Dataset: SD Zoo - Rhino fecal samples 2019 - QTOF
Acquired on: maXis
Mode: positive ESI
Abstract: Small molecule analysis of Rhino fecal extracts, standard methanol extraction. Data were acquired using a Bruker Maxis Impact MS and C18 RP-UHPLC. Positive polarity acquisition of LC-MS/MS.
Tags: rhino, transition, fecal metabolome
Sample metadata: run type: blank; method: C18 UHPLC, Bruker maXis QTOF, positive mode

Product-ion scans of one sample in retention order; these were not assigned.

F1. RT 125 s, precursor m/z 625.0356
peak,MZ,Intensity
1,477.989,48
2,540.005,117
3,558.018,40
4,622.029,999
5,623.032,190

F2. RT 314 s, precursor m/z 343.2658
peak,MZ,Intensity
1,77.006,167
2,109.101,55
3,117.038,51
4,129.040,51
5,175.027,46
6,183.174,77
7,209.076,61
8,240.234,999
9,241.236,145
10,265.193,52
11,323.237,42

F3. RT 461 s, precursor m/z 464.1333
peak,MZ,Intensity
1,73.047,94
2,167.055,61
3,207.033,174
4,223.064,583
5,224.065,137
6,225.043,999
7,226.044,159
8,227.039,96
9,266.996,65
10,281.050,315
11,282.058,66
12,283.034,90
13,285.008,144
14,297.085,89
15,299.063,922
16,300.061,250
17,301.058,218
18,355.068,116

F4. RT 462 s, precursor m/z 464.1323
peak,MZ,Intensity
1,167.054,120
2,207.032,325
3,223.064,650
4,224.064,86
5,225.043,738
6,226.051,96
7,227.042,136
8,265.021,78
9,267.000,134
10,281.052,515
11,282.048,191
12,283.032,282
13,285.011,199
14,297.080,101
15,299.061,999
16,300.066,277
17,301.064,78
18,355.072,114

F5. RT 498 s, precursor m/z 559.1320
peak,MZ,Intensity
1,123.040,88
2,165.053,50
3,181.086,46
4,195.098,47
5,197.081,51
6,224.066,47
7,225.057,49
8,237.108,86
9,251.124,53
10,267.122,44
11,283.116,52
12,295.155,57
13,301.063,66
14,301.212,44
15,311.146,51
16,329.167,54
17,357.072,80
18,559.129,999

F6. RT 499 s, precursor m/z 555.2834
peak,MZ,Intensity
1,123.041,347
2,197.076,184
3,223.064,672
4,224.062,226
5,225.041,487
6,237.110,200
7,251.121,196
8,267.001,260
9,281.059,219
10,285.009,564
11,287.009,196
12,299.063,737
13,300.060,290
14,301.063,186
15,355.071,999
16,356.072,371
17,357.070,365
18,371.101,245

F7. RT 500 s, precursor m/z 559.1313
peak,MZ,Intensity
1,123.042,60
2,123.080,29
3,179.105,22
4,197.081,31
5,223.065,47
6,223.130,24
7,225.067,20
8,227.038,19
9,237.112,54
10,268.999,22
11,295.149,29
12,299.065,22
13,300.066,25
14,311.145,26
15,356.069,38
16,357.069,37
17,557.437,26
18,559.130,999

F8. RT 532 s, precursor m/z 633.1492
peak,MZ,Intensity
1,123.040,31
2,137.059,44
3,138.065,25
4,179.065,28
5,197.078,38
6,209.079,30
7,223.066,37
8,225.062,34
9,237.105,37
10,251.089,32
11,287.012,31
12,295.155,32
13,299.058,32
14,301.067,32
15,355.067,56
16,356.069,55
17,357.062,54
18,633.148,999

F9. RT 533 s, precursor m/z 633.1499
peak,MZ,Intensity
1,123.042,36
2,137.056,26
3,181.088,26
4,223.061,39
5,223.091,20
6,224.068,29
7,237.111,26
8,285.008,36
9,287.007,20
10,301.057,34
11,323.147,21
12,355.066,26
13,356.073,36
14,357.073,74
15,358.066,30
16,361.025,19
17,373.102,23
18,633.150,999

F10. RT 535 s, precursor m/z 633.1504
peak,MZ,Intensity
1,123.044,26
2,181.084,18
3,197.080,18
4,223.062,22
5,225.043,19
6,225.063,20
7,285.013,31
8,286.009,21
9,287.007,28
10,299.059,28
11,301.060,21
12,355.071,39
13,356.072,30
14,357.066,64
15,358.067,20
16,361.034,20
17,631.462,17
18,633.151,999

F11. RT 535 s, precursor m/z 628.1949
peak,MZ,Intensity
1,167.055,109
2,223.063,601
3,224.065,145
4,225.044,237
5,237.110,120
6,266.999,132
7,281.051,174
8,285.011,484
9,287.008,136
10,299.063,454
11,300.063,113
12,341.020,112
13,355.069,999
14,356.074,419
15,357.068,226
16,359.027,242
17,371.109,155
18,372.103,177

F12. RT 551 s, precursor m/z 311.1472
peak,MZ,Intensity
1,81.070,314
2,88.079,326
3,102.089,314
4,103.096,326
5,109.101,899
6,123.078,358
7,128.108,541
8,149.133,398
9,163.112,370
10,163.144,326
11,179.066,684
12,181.082,518
13,237.109,999
14,251.125,334
15,252.128,322
16,256.264,342
17,309.131,923
18,311.150,820
